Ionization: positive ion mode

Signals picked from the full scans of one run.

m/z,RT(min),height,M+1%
546.829,0.33,4.2e4,-
158.963,0.33,4.2e4,-
494.812,0.33,4.1e4,-
614.815,0.33,4.0e4,-
682.804,0.33,3.3e4,-
514.876,0.33,2.9e4,-
734.816,0.33,2.9e4,-
235.056,0.34,1.2e5,-
251.029,0.34,6.2e4,-
206.886,0.34,4.7e4,-
296.066,0.35,7.1e4,-
201.933,0.35,4.6e4,-
280.092,0.35,2.8e4,-
175.119,0.35,8.1e5,-
203.054,0.35,1.7e5,6
169.985,0.35,5.7e4,-
156.076,0.35,5.1e4,-
176.119,0.35,4.4e4,-
110.069,0.35,3.7e4,-
332.957,0.35,3.3e4,10
222.028,0.35,3.1e4,-
206.054,0.35,3.0e4,-
104.106,0.36,9.4e5,3
184.074,0.36,2.9e5,-
130.048,0.36,2.2e5,4
258.110,0.36,1.0e5,-
198.084,0.36,4.2e4,-
162.113,0.36,6.9e5,5
219.047,0.36,8.8e4,-
159.076,0.36,7.2e4,6
148.060,0.36,6.6e4,5
126.020,0.36,3.0e4,-
118.086,0.37,5.0e5,4
98.983,0.37,1.7e5,-
288.246,0.37,1.1e5,-
112.999,0.37,6.4e4,-
129.064,0.37,3.6e4,-
132.077,0.38,1.2e6,3
287.246,0.38,1.0e6,-
203.147,0.38,7.7e4,-
146.115,0.38,5.7e4,-
90.053,0.38,4.9e4,-
332.097,0.38,3.7e4,-
171.148,0.38,3.5e4,-
257.233,0.38,3.1e4,12
116.069,0.38,9.9e4,5
134.116,0.38,8.3e4,6
689.214,0.39,1.0e5,19
144.101,0.39,6.3e4,-
705.189,0.39,4.7e4,22
160.131,0.40,5.9e4,7
277.100,0.40,3.2e4,-
139.049,0.40,4.9e4,10
204.123,0.41,1.2e6,7
177.957,0.44,8.1e4,-
214.918,0.52,1.1e6,-
84.959,0.52,1.0e6,-
238.884,0.52,1.1e5,-
298.042,0.52,1.1e5,-
196.168,0.52,7.6e4,-
279.093,0.52,6.5e4,4
316.053,0.52,4.1e4,-
139.047,0.54,1.5e5,6
113.032,0.54,2.9e4,-
219.014,0.55,1.5e5,-
110.007,0.55,3.6e4,-
201.004,0.55,3.5e4,6
152.000,0.55,3.4e4,5
110.972,0.55,2.8e4,-
174.989,0.56,1.5e5,4
169.034,0.56,7.4e4,-
237.027,0.56,3.8e4,-
113.961,0.56,3.2e4,7
170.010,0.56,3.0e4,5
188.020,0.56,3.0e4,-
204.123,0.56,8.1e5,7
134.115,0.57,4.2e4,-
123.053,0.57,2.9e5,4
133.028,0.58,1.6e5,-
150.055,0.58,6.8e4,5
137.044,0.60,2.3e6,4
159.025,0.60,1.5e5,-
220.995,0.60,6.7e4,8
119.033,0.60,3.2e4,-
153.039,0.68,2.6e5,5
202.177,0.76,1.4e5,11
141.957,0.80,3.0e4,-
267.056,0.84,6.2e4,10
95.047,0.86,4.4e4,6
136.073,0.86,4.4e5,6
165.052,0.86,3.3e5,7
182.079,0.86,2.6e5,8
123.042,0.86,1.8e5,6
119.046,0.86,1.5e5,7
147.041,0.86,1.3e5,7
266.030,0.86,4.7e4,-
91.052,0.86,4.6e4,7
132.100,0.92,3.0e4,-
86.094,0.92,2.8e4,6
196.166,0.98,6.6e4,-
132.101,1.00,1.0e5,6
86.094,1.00,5.0e4,6
84.959,1.02,1.1e6,-
344.877,1.02,1.9e5,-
232.929,1.02,1.1e5,-
238.885,1.02,1.1e5,-
279.094,1.02,6.4e4,14
215.921,1.02,4.2e4,-
88.951,1.02,2.9e4,-
136.062,1.25,7.8e4,6
268.103,1.26,2.4e5,10
290.086,1.26,3.6e4,11
236.070,1.39,2.9e4,-
152.057,1.46,6.1e4,7
137.047,1.48,3.4e5,4
291.070,1.48,2.6e5,9
559.151,1.48,4.8e4,20
307.043,1.48,8.1e4,10
214.918,1.52,1.0e6,4
84.959,1.52,9.9e5,1
186.923,1.52,2.1e5,-
344.877,1.52,1.8e5,-
238.885,1.52,1.1e5,-
232.928,1.52,1.0e5,-
298.043,1.52,9.7e4,13
279.093,1.52,5.5e4,-
88.951,1.52,2.8e4,-
214.089,1.53,7.2e4,-
158.026,1.53,2.8e4,-
173.078,1.67,8.6e4,6
143.998,1.74,1.2e5,3
188.066,1.78,7.6e4,7
125.987,1.83,1.4e5,-
120.082,1.90,2.8e6,12
103.055,1.90,6.6e5,6
166.086,1.90,5.5e5,8
250.038,1.90,6.8e4,-
118.064,1.90,6.8e4,-
120.336,1.90,5.6e4,-
369.110,1.90,4.7e4,17
149.060,1.90,4.1e4,10
102.046,1.90,3.3e4,-
91.054,1.90,3.0e4,7
95.049,1.91,7.6e4,5
320.095,1.93,3.7e4,-
244.165,1.94,3.2e4,12
488.235,1.97,3.7e4,19
364.876,2.01,2.9e5,55
546.808,2.01,5.5e4,55
214.918,2.02,1.1e6,4
84.959,2.02,9.7e5,-
344.878,2.02,1.9e5,-
232.929,2.02,1.1e5,-
298.043,2.02,8.8e4,12
279.095,2.02,6.2e4,3
241.980,2.02,3.9e4,-
316.054,2.02,3.4e4,-
125.987,2.03,1.6e5,-
295.129,2.07,5.0e4,13
360.201,2.08,8.2e4,53
172.073,2.10,6.3e5,5
128.046,2.10,1.4e5,-
279.168,2.11,3.9e4,28
217.104,2.11,6.0e5,6
512.237,2.12,9.9e4,-
511.987,2.12,8.9e4,57
230.141,2.13,6.3e4,12
243.133,2.18,3.3e4,-
583.871,2.19,3.8e4,-
584.070,2.19,3.3e4,-
232.154,2.22,8.8e4,-
297.169,2.22,3.0e4,29
365.213,2.23,5.8e4,36
302.195,2.24,4.8e4,-
540.608,2.24,4.2e4,83
391.231,2.26,2.4e5,59
586.337,2.26,4.4e4,19
476.757,2.27,2.9e4,49
340.684,2.29,2.8e4,35
365.745,2.29,3.3e4,37
261.130,2.30,2.0e5,9
298.097,2.30,4.0e4,13
229.155,2.33,4.1e4,-
188.071,2.33,2.3e6,9
146.060,2.33,3.5e5,7
144.081,2.33,1.9e5,8
118.066,2.33,1.8e5,7
170.060,2.33,7.5e4,10
205.097,2.33,6.9e4,11
485.358,2.33,5.5e4,23
159.092,2.33,4.6e4,-
143.073,2.33,4.4e4,-
117.056,2.33,4.1e4,-
188.318,2.33,4.1e4,-
132.080,2.33,3.8e4,12
115.054,2.33,3.5e4,-
692.372,2.34,3.2e4,32
143.996,2.37,4.8e4,-
536.804,2.39,3.4e4,55
358.208,2.39,8.2e4,55
437.261,2.40,8.8e4,42
261.143,2.42,3.9e4,-
305.158,2.44,1.2e5,11
284.185,2.44,6.9e4,12
283.175,2.44,3.8e4,-
527.785,2.44,2.9e4,51
372.461,2.45,8.0e4,33
496.275,2.45,7.7e4,75
372.711,2.45,6.4e4,-
403.890,2.45,1.5e5,58
605.326,2.45,1.0e5,57
416.538,2.45,3.3e4,63
502.770,2.48,3.2e4,50
522.290,2.50,2.4e5,51
427.738,2.51,4.4e4,44
427.991,2.51,3.6e4,-
214.918,2.52,1.2e6,-
84.959,2.52,9.6e5,-
232.928,2.52,1.1e5,-
298.043,2.52,6.8e4,-
279.093,2.52,5.5e4,-
241.979,2.52,3.9e4,-
434.040,2.54,4.1e4,-
433.836,2.54,3.4e4,-
434.237,2.54,3.0e4,-
268.154,2.54,1.7e5,11
349.181,2.56,9.5e4,12
327.200,2.56,4.3e4,15
301.698,2.56,3.4e4,33
344.227,2.56,2.8e4,-
463.914,2.57,1.1e5,69
695.358,2.57,3.3e4,66
464.575,2.57,3.2e4,-
372.219,2.58,4.1e4,41
332.660,2.58,3.2e4,38
572.303,2.60,7.8e4,88
652.804,2.61,5.8e4,67
316.212,2.61,2.7e5,14
402.698,2.64,3.0e4,12
393.208,2.66,6.1e4,18
305.166,2.66,3.2e4,30
388.255,2.67,4.1e4,-
328.223,2.70,3.2e4,18
619.299,2.73,4.0e4,93
398.223,2.74,9.5e4,38
874.412,2.74,9.2e4,36
456.685,2.74,8.8e4,42
437.236,2.75,4.3e4,-
432.278,2.75,4.3e4,-
566.832,2.76,2.8e4,62
397.227,2.78,1.6e5,39
472.775,2.80,8.5e4,50
530.758,2.81,7.0e4,58
711.310,2.81,3.3e4,64
358.732,2.83,6.8e4,38
498.946,2.83,8.9e4,80
416.261,2.83,5.6e4,69
747.908,2.83,4.6e4,60
476.304,2.84,3.2e4,19
623.884,2.84,3.0e4,68
235.181,2.84,9.2e4,14
640.338,2.84,2.7e4,-
501.605,2.87,3.2e4,78
452.278,2.89,7.2e4,50
415.570,2.92,3.1e4,63
474.291,2.94,2.7e4,-
554.066,2.95,3.4e4,36
555.455,2.98,5.5e4,81
666.348,2.99,1.6e5,6
666.548,2.99,1.5e5,-
666.749,2.99,9.7e4,-
555.628,2.99,6.4e4,-
555.464,2.99,6.3e4,70
555.290,2.99,3.8e4,10
832.933,2.99,3.7e4,-
832.677,2.99,3.4e4,-
666.145,3.00,7.0e4,-
214.918,3.02,1.0e6,-
84.959,3.02,9.0e5,-
232.928,3.02,9.8e4,-
298.043,3.02,5.4e4,-
666.742,3.02,1.0e5,-
832.924,3.02,4.1e4,67
666.945,3.03,6.3e4,-
833.178,3.03,3.8e4,-
667.146,3.03,3.4e4,-
520.271,3.05,4.3e5,77
779.894,3.05,1.3e5,81
400.192,3.05,4.0e4,-
646.837,3.06,6.6e4,59
532.915,3.06,5.3e4,94
399.940,3.06,4.5e4,42
645.079,3.06,4.1e4,48
646.577,3.06,3.5e4,116
689.315,3.06,4.4e5,5
689.112,3.06,4.3e5,13
861.387,3.06,4.2e5,10
861.135,3.06,3.7e5,86
689.513,3.06,3.5e5,3
689.714,3.06,2.4e5,-
688.908,3.06,1.9e5,60
861.889,3.06,1.8e5,-
860.883,3.06,1.7e5,-
870.871,3.06,4.6e4,-
870.621,3.06,3.9e4,87
696.901,3.06,2.9e4,-
615.331,3.07,2.8e4,36
268.190,3.08,2.0e5,15
481.234,3.08,1.4e5,72
721.345,3.08,4.3e4,79
491.256,3.08,3.5e4,81
843.630,3.09,4.4e5,51
843.376,3.09,3.9e5,92
675.106,3.09,3.8e5,4
674.904,3.09,3.4e5,13
675.308,3.09,3.0e5,-
698.112,3.09,3.0e5,6
872.383,3.09,2.9e5,11
872.134,3.09,2.7e5,92
697.906,3.09,2.5e5,16
698.307,3.09,2.3e5,-
843.126,3.09,1.8e5,-
675.505,3.09,1.8e5,-
674.704,3.09,1.7e5,60
698.512,3.09,1.5e5,-
872.884,3.09,1.5e5,-
697.711,3.09,1.3e5,54
871.880,3.09,1.2e5,-
853.109,3.09,4.3e4,52
852.857,3.09,3.9e4,33
881.873,3.09,3.4e4,-
881.617,3.09,2.7e4,35
843.120,3.10,1.7e5,-
539.298,3.10,7.0e4,83
451.768,3.10,4.2e4,37
726.337,3.11,3.9e4,78
506.520,3.12,3.2e4,-
451.216,3.12,3.2e4,-
506.266,3.12,2.8e4,65
470.761,3.12,6.3e5,46
326.826,3.12,4.9e4,58
940.509,3.12,4.4e4,50
489.733,3.12,4.0e4,57
680.358,3.12,2.8e4,35
564.301,3.13,2.8e4,30
182.189,3.16,3.4e4,13
569.273,3.18,6.2e4,99
406.192,3.24,2.8e4,51
545.556,3.25,5.5e4,-
545.306,3.25,4.5e4,75
726.735,3.25,3.0e4,138
616.801,3.28,3.0e4,62
602.801,3.28,2.7e4,64
548.310,3.29,3.6e4,52
677.328,3.30,6.7e4,61
299.109,3.30,5.4e4,11
406.654,3.31,3.4e4,41
811.452,3.32,3.4e4,38
681.845,3.32,2.8e4,60
591.646,3.33,6.2e4,103
503.254,3.33,3.0e4,52
769.246,3.33,4.6e4,-
705.224,3.33,3.9e4,-
741.527,3.33,3.0e4,70
769.158,3.34,4.4e4,-
769.338,3.34,3.6e4,-
889.629,3.34,3.4e4,-
889.826,3.34,2.8e4,-
858.411,3.34,3.2e4,-
858.615,3.34,2.7e4,-
857.572,3.35,2.9e4,-
779.612,3.35,3.1e4,-
857.470,3.35,3.1e4,-
846.069,3.36,3.6e4,-
573.279,3.47,5.3e4,54
395.174,3.47,3.9e4,53
592.253,3.47,3.8e4,60
214.918,3.52,9.2e5,-
84.959,3.52,8.7e5,-
344.878,3.52,1.7e5,-
232.929,3.52,9.0e4,-
279.095,3.52,4.7e4,16
689.879,3.52,5.7e4,105
690.047,3.53,7.5e4,-
689.886,3.53,5.4e4,112
827.853,3.53,5.4e4,7
828.055,3.53,4.7e4,-
690.381,3.53,4.7e4,-
827.654,3.53,4.2e4,18
828.253,3.53,2.9e4,-
615.406,3.53,2.8e4,29
218.212,3.54,6.2e4,13
695.886,3.60,1.3e5,80
706.873,3.60,7.3e4,73
476.908,3.60,6.6e4,74
714.854,3.60,5.3e4,68
613.345,3.60,3.9e4,58
233.077,3.62,5.9e4,11
385.147,3.79,4.3e4,17
214.918,4.01,9.3e5,-
